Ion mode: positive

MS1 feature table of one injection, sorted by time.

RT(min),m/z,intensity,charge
8.24,186.951,3.3e1,-
8.25,130.967,5.1e1,-
8.25,100.512,1.9e1,-
8.28,115.968,2.1e1,-
8.28,130.008,1.9e1,-
8.29,130.969,7.1e1,-
8.30,158.007,3.3e1,-
8.30,141.961,4.6e1,-
8.32,250.168,1.5e1,-
8.33,112.964,1.4e1,-
8.34,112.019,4.5e1,-
8.34,186.955,3.8e1,-
8.35,111.990,2.1e1,-
8.35,157.999,3.3e1,-
8.35,102.017,1.6e1,-
8.36,113.966,5.2e1,-
8.39,228.186,4.7e1,-
8.41,141.963,4.7e1,-
8.41,169.979,1.8e1,-
8.42,111.986,2.8e1,-
8.42,110.025,1.8e1,-
8.43,228.192,2.3e1,-
8.45,181.119,2.0e1,-
8.46,241.880,1.6e1,-
8.48,158.005,3.6e1,-
8.50,186.954,4.7e1,-
8.50,111.522,1.8e1,-
8.52,169.978,1.4e1,-
8.56,141.962,3.8e1,-
8.56,139.992,1.9e1,-
8.57,130.009,2.3e1,-
8.57,497.269,1.4e1,-
8.58,111.983,1.7e1,-
8.59,130.014,2.0e1,-
8.60,128.954,5.4e1,-
8.60,265.093,2.6e1,-
8.61,141.961,3.6e1,-
8.63,154.993,1.9e1,-
8.69,158.004,3.4e1,-
8.74,141.958,3.4e1,-
8.76,157.999,3.2e1,-
8.76,143.962,1.4e1,-
8.77,115.967,1.8e1,-
8.78,100.514,1.9e1,-
8.79,111.987,2.5e1,-
8.82,186.955,3.8e1,-
8.84,186.959,4.9e1,-
8.84,102.021,1.5e1,-
8.84,111.523,1.4e1,-
8.86,113.968,6.2e1,-
8.86,130.971,5.5e1,-
8.86,141.959,4.7e1,-
8.86,130.011,1.6e1,-
8.90,275.186,2.2e1,-
8.90,158.005,3.6e1,-
8.91,186.953,3.4e1,-
8.92,112.017,4.5e1,-
8.94,139.989,2.2e1,-
8.95,130.968,4.9e1,-
8.96,275.193,1.8e1,-
8.96,410.140,3.3e1,-
8.97,425.117,3.7e1,-
8.98,466.189,3.7e1,-
8.98,158.000,3.4e1,-
8.98,486.070,2.7e1,-
8.99,791.314,1.9e1,-
8.99,111.523,1.4e1,-
9.01,115.967,2.2e1,-
9.01,474.209,5.5e1,-
9.01,790.324,3.0e1,-
9.02,389.161,4.4e1,-
9.02,111.990,1.9e1,-
9.05,288.269,3.1e1,-
9.06,288.275,2.5e1,-
9.06,410.138,4.7e1,-
9.06,147.059,1.5e1,-
9.07,100.513,2.2e1,-
9.08,102.016,1.4e1,-
9.09,130.968,4.7e1,-
9.09,158.000,3.2e1,-
9.10,141.963,4.1e1,-
9.12,366.024,1.6e1,-
9.12,425.107,4.4e1,-
9.12,419.198,4.4e1,-
9.14,130.012,1.9e1,-
9.15,267.112,5.9e1,-
9.16,366.016,1.6e1,-
9.16,112.962,1.5e1,-
9.17,410.144,5.2e1,-
9.17,466.197,4.5e1,-
9.17,158.003,3.4e1,-
9.17,487.075,2.0e1,-
9.17,321.036,1.7e1,-
9.17,154.991,1.6e1,-
9.18,795.267,6.7e1,-
9.18,419.206,4.7e1,-
9.19,486.063,4.5e1,-
9.19,405.187,2.9e1,-
9.20,141.964,3.1e1,-
9.21,410.140,6.6e1,-
9.21,128.954,4.2e1,-
9.21,791.321,2.3e1,-
9.22,796.258,3.8e1,1
9.22,281.092,3.6e1,-
9.23,474.215,7.6e1,-
9.23,425.107,3.7e1,-
9.23,110.022,2.7e1,-
9.23,487.063,2.2e1,-
9.23,186.952,4.1e1,-
9.23,486.054,2.1e1,-
9.23,826.192,2.0e1,-
9.23,100.514,1.8e1,-
9.24,121.068,7.8e1,-
9.24,267.116,6.5e1,-
9.24,790.308,5.7e1,-
9.24,147.062,1.5e1,-
9.25,111.522,1.6e1,-
9.27,117.964,1.4e1,-
9.28,130.969,5.3e1,-
9.29,159.964,1.7e1,-
9.30,158.006,2.9e1,-
9.34,130.007,2.0e1,-
9.37,143.962,1.7e1,-
9.38,139.986,2.5e1,-
9.40,111.525,1.7e1,-
9.40,1461.551,1.6e1,-
9.41,186.955,4.1e1,-
9.41,169.977,1.9e1,-
9.41,156.968,1.5e1,-
9.44,128.951,4.0e1,-
9.45,143.960,1.6e1,-
9.45,158.002,3.4e1,-
9.47,186.955,3.7e1,-
9.48,128.954,4.9e1,-
9.48,110.021,2.4e1,-
9.50,113.966,4.8e1,-
9.53,228.264,2.3e1,-
9.53,154.995,1.9e1,-
9.53,130.012,1.9e1,-
9.54,115.970,2.2e1,-
9.61,154.990,2.3e1,-
9.62,100.514,2.2e1,-
9.65,158.002,2.9e1,-
9.67,111.985,2.0e1,-
9.67,139.992,2.0e1,-
9.67,110.019,3.3e1,-
9.67,333.187,1.5e1,-
9.71,275.188,2.4e1,-
9.72,141.958,3.4e1,-
9.72,186.957,4.9e1,-
9.78,111.522,1.7e1,-
9.79,186.952,4.2e1,-
9.80,139.989,2.8e1,-
9.82,158.005,3.5e1,-
9.89,110.023,2.9e1,-
9.89,130.007,1.5e1,-
9.89,115.967,1.9e1,-
9.90,141.961,4.9e1,-
9.90,415.190,4.1e1,-
9.92,460.235,5.5e1,-
9.93,111.984,2.1e1,-
9.94,143.964,1.7e1,-
9.98,158.005,2.8e1,-
9.98,110.019,2.7e1,-
9.99,139.988,2.5e1,-
10.00,128.950,3.0e1,-
10.00,183.080,2.7e1,-
10.01,130.970,4.3e1,-
10.01,111.985,2.3e1,-
10.02,186.956,3.9e1,-
10.02,184.982,1.5e1,-
10.04,100.515,2.4e1,-
10.05,139.986,2.9e1,-
10.05,115.971,2.3e1,-
10.07,128.953,4.1e1,-
10.09,111.523,1.7e1,-
10.09,143.964,1.5e1,-
10.10,337.224,6.7e1,-
10.10,154.988,1.9e1,-
10.11,113.968,5.2e1,-
10.11,184.975,1.6e1,-
10.12,661.331,2.1e1,-
10.12,184.985,1.5e1,-
10.13,569.187,3.1e1,-
10.13,516.288,1.8e1,-
10.13,779.235,1.4e1,-
10.14,660.308,6.7e1,-
10.14,705.273,5.3e1,2
10.14,446.225,3.6e1,-
10.14,704.771,3.3e1,-
10.14,336.242,2.7e1,-
10.15,460.241,7.9e1,-
10.15,368.624,1.7e1,-
10.15,703.269,1.6e1,-
10.16,701.296,8.2e1,1
10.16,696.357,4.2e1,-
10.16,366.128,5.8e1,-
10.16,337.218,5.7e1,-
10.16,113.966,4.8e1,-
10.16,571.208,3.1e1,-
10.16,404.315,2.9e1,-
10.17,360.293,5.7e1,-
10.18,415.186,6.9e1,-
10.19,367.632,3.2e1,-
10.19,139.989,2.6e1,-
10.19,678.323,2.4e1,-
10.19,115.965,1.6e1,-
10.20,570.192,1.5e1,-
10.20,1370.628,1.4e1,-
10.21,297.224,1.9e1,-
10.21,1032.439,2.0e1,-
10.22,404.321,5.2e1,-
10.22,143.961,1.5e1,-
10.23,184.988,1.8e1,-
10.24,633.239,1.8e1,-
10.24,111.522,1.6e1,-
10.25,499.294,1.6e1,-
10.26,115.968,1.7e1,-
10.27,368.130,5.2e1,-
10.27,262.210,2.6e1,-
10.27,346.281,5.2e1,-
10.27,477.245,3.6e1,-
10.27,366.632,2.9e1,-
10.28,733.233,3.1e1,-
10.29,141.955,2.8e1,-
10.29,368.623,2.3e1,-
10.30,158.961,7.3e1,-
10.30,346.276,5.7e1,-
10.31,360.293,7.2e1,-
10.31,337.220,6.1e1,-
10.31,135.119,3.1e1,-
10.31,1032.417,3.1e1,-
10.31,369.132,1.7e1,-
10.31,453.226,1.7e1,-
10.32,390.303,4.8e1,-
10.32,297.229,1.8e1,-
10.32,382.244,1.7e1,-
10.33,499.280,2.6e1,-
10.33,269.168,1.5e1,-
10.34,732.237,4.8e1,-
10.34,615.243,1.9e1,-
10.34,540.265,1.5e1,-
10.35,1032.431,3.3e1,1
10.35,361.296,1.8e1,-
10.37,184.982,1.8e1,-
10.38,366.126,7.7e1,-
10.38,128.952,3.2e1,-
10.38,492.250,1.8e1,-
10.38,705.776,7.3e1,-
10.38,734.244,2.5e1,-
10.38,697.310,2.3e1,-
10.38,575.220,2.2e1,-
10.39,369.116,1.8e1,-
10.39,229.138,1.8e1,-
10.39,727.234,1.5e1,-
10.40,569.202,4.3e1,-
10.40,516.282,4.2e1,-
10.40,615.238,2.5e1,-
10.40,572.203,1.9e1,-
10.40,722.384,1.8e1,-
10.41,1375.584,7.4e1,-
10.41,404.315,6.5e1,-
10.41,706.764,5.5e1,-
10.41,730.712,1.6e1,-
10.42,346.276,4.2e1,-
10.42,477.254,4.1e1,-
10.42,1042.419,3.0e1,2
10.42,376.287,2.3e1,-
10.42,191.174,2.3e1,-
10.42,111.521,1.6e1,-
10.43,571.200,3.9e1,-
10.43,568.200,2.6e1,-
10.43,595.228,2.4e1,-
10.43,674.252,1.6e1,-
10.43,732.229,6.9e1,1
10.43,309.195,2.2e1,-
10.44,381.240,7.0e1,-
10.44,243.207,5.1e1,-
10.44,355.254,4.2e1,-
10.44,366.630,3.4e1,-
10.44,1353.595,2.7e1,-
10.44,1378.579,2.2e1,-
10.44,154.985,1.6e1,-
10.45,1045.435,2.2e1,-
10.45,703.761,1.6e1,-
10.45,184.986,1.5e1,-
10.46,673.251,6.4e1,-
10.46,627.207,1.5e1,-
10.47,368.125,8.0e1,-
10.47,633.236,3.6e1,-
10.47,1406.512,2.8e1,-
10.48,704.775,7.7e1,-
10.48,367.629,6.9e1,-
10.48,1043.428,6.2e1,2
10.48,243.203,4.9e1,-
10.48,678.331,4.4e1,-
10.48,593.198,3.2e1,-
10.48,279.222,2.5e1,-
10.48,573.195,2.2e1,-
10.48,309.190,2.0e1,-
10.48,1153.529,1.6e1,-
10.49,477.245,7.2e1,-
10.49,1044.414,4.7e1,-
10.49,722.368,4.3e1,-
10.49,569.194,4.3e1,-
10.49,368.627,2.8e1,-
10.49,779.236,2.4e1,1
10.49,406.154,2.0e1,-
10.49,1408.530,1.5e1,-
10.52,130.013,2.3e1,-
10.53,110.022,2.9e1,-
10.53,492.233,2.4e1,-
10.53,617.216,1.7e1,-
10.53,405.322,1.6e1,-
10.54,158.003,2.7e1,-
10.57,139.989,3.0e1,-
10.57,111.524,2.0e1,-
10.57,184.983,1.8e1,-
10.57,1032.446,1.4e1,-
10.58,143.954,1.4e1,-
10.59,695.353,6.4e1,-
10.59,115.968,2.0e1,-
10.60,128.952,2.7e1,-
10.61,368.123,2.6e1,-
10.62,186.954,3.5e1,-
10.62,577.230,2.9e1,-
10.62,111.985,1.8e1,-
10.62,130.010,1.6e1,-
10.63,367.630,2.7e1,-
10.63,617.212,2.1e1,-
10.64,492.244,3.0e1,-
10.64,111.521,1.7e1,-
10.65,368.127,3.5e1,-
10.65,158.002,2.6e1,-
10.67,705.267,3.6e1,-
10.67,715.265,1.7e1,-
10.68,1375.590,1.4e1,-
10.70,261.215,7.1e1,-
10.70,115.968,2.3e1,-
10.71,497.276,5.1e1,-
10.72,577.232,2.7e1,-
10.73,706.270,3.5e1,-
10.73,366.128,2.8e1,-
10.73,577.241,2.3e1,-
10.73,309.193,1.8e1,-
10.74,367.124,6.3e1,-
10.74,569.195,2.2e1,-
10.75,695.349,8.0e1,1
10.75,732.233,3.8e1,-
10.75,677.319,3.6e1,-
10.75,715.276,1.9e1,-
10.76,130.015,1.7e1,-
10.76,595.238,4.2e1,-
10.76,279.225,1.9e1,-
10.82,100.512,2.8e1,-
10.82,348.119,1.4e1,-
10.82,128.955,2.7e1,-
10.82,115.970,1.6e1,-
10.83,186.952,2.0e1,-
10.84,111.523,2.2e1,-
10.84,143.963,2.1e1,-
10.86,1046.456,2.4e1,-
10.87,158.002,3.0e1,-
10.88,139.990,3.3e1,-
10.89,130.009,1.8e1,-
10.89,182.966,1.8e1,-
10.90,130.971,3.0e1,-
10.90,1016.437,2.1e1,-
10.94,143.963,2.7e1,-
10.94,154.992,2.0e1,-
10.95,335.238,1.5e1,-
10.98,334.230,5.5e1,-
10.98,141.960,3.7e1,-
10.98,111.523,2.2e1,-
10.98,184.984,2.2e1,-
10.98,469.207,1.8e1,-
10.99,115.967,2.5e1,-
11.00,1016.440,2.9e1,-
11.03,701.320,2.5e1,-
11.03,130.972,2.3e1,-
11.04,337.254,5.7e1,-
11.04,113.968,4.1e1,-
11.05,558.126,1.6e1,-
11.06,184.983,2.7e1,-
11.07,701.309,2.9e1,-
11.08,487.217,4.5e1,-
11.09,158.002,2.1e1,-
11.09,143.959,2.1e1,-
11.09,182.981,1.7e1,-
11.09,542.280,3.9e1,-
11.10,634.139,2.1e1,-
11.11,522.302,6.8e1,-
11.11,581.248,3.1e1,-
11.11,130.009,1.9e1,-
11.12,632.145,3.6e1,-
11.13,528.201,1.6e1,-
11.14,633.151,5.5e1,-
11.14,597.283,1.6e1,-
11.15,596.269,3.2e1,-
11.15,452.214,3.2e1,-
